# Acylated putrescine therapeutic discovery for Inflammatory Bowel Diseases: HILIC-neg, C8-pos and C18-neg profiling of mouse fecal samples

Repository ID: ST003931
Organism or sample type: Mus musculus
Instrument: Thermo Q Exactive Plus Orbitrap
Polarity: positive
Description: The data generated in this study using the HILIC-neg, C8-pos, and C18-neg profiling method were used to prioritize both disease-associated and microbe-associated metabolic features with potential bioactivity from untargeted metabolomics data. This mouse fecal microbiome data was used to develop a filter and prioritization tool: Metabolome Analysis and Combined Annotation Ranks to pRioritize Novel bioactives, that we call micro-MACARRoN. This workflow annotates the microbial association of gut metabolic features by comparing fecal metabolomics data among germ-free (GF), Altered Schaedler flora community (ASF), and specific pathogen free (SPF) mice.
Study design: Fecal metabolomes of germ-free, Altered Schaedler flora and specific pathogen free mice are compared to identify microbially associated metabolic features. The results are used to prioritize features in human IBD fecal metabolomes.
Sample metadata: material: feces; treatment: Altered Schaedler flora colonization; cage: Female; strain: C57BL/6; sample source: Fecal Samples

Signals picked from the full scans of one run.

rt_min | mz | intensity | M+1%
3.60 | 236.071 | 4.9e6 | 12
3.61 | 226.180 | 2.4e7 | 14
3.61 | 266.172 | 9.8e6 | 14
3.61 | 244.190 | 6.7e6 | 15
3.62 | 500.342 | 1.5e6 | 24
3.63 | 282.204 | 1.2e7 | 15
3.63 | 464.283 | 2.6e6 | 30
3.63 | 517.330 | 2.3e6 | 30
3.64 | 228.196 | 2.8e7 | 14
3.64 | 250.177 | 2.1e6 | 14
3.65 | 276.195 | 6.1e6 | 19
3.65 | 316.188 | 1.7e6 | 17
3.67 | 326.232 | 3.0e6 | 22
3.67 | 466.316 | 2.6e6 | 31
3.68 | 331.002 | 2.3e6 | 11
3.69 | 327.008 | 7.1e6 | 11
3.71 | 382.258 | 2.4e6 | 20
3.72 | 514.358 | 1.5e7 | 25
3.72 | 490.291 | 8.2e6 | 31
3.72 | 512.273 | 3.9e6 | 32
3.72 | 589.302 | 3.3e6 | 35
3.72 | 613.299 | 2.0e6 | 39
3.72 | 592.320 | 2.3e6 | -
3.73 | 258.206 | 5.3e6 | 15
3.73 | 361.285 | 3.9e6 | 24
3.73 | 585.328 | 1.4e6 | 30
3.73 | 379.295 | 7.6e6 | 24
3.73 | 428.300 | 1.9e6 | 27
3.74 | 597.328 | 1.9e6 | 37
3.74 | 558.384 | 1.5e6 | 28
3.74 | 591.317 | 6.2e6 | -
3.75 | 394.225 | 4.2e6 | 22
3.75 | 488.275 | 8.3e6 | 31
3.76 | 533.325 | 1.8e8 | 30
3.76 | 516.299 | 3.5e7 | 29
3.76 | 498.288 | 2.9e7 | 29
3.76 | 480.278 | 1.9e7 | 29
3.76 | 462.267 | 1.3e7 | 28
3.76 | 1031.590 | 1.3e7 | 65
3.76 | 538.280 | 7.2e6 | 31
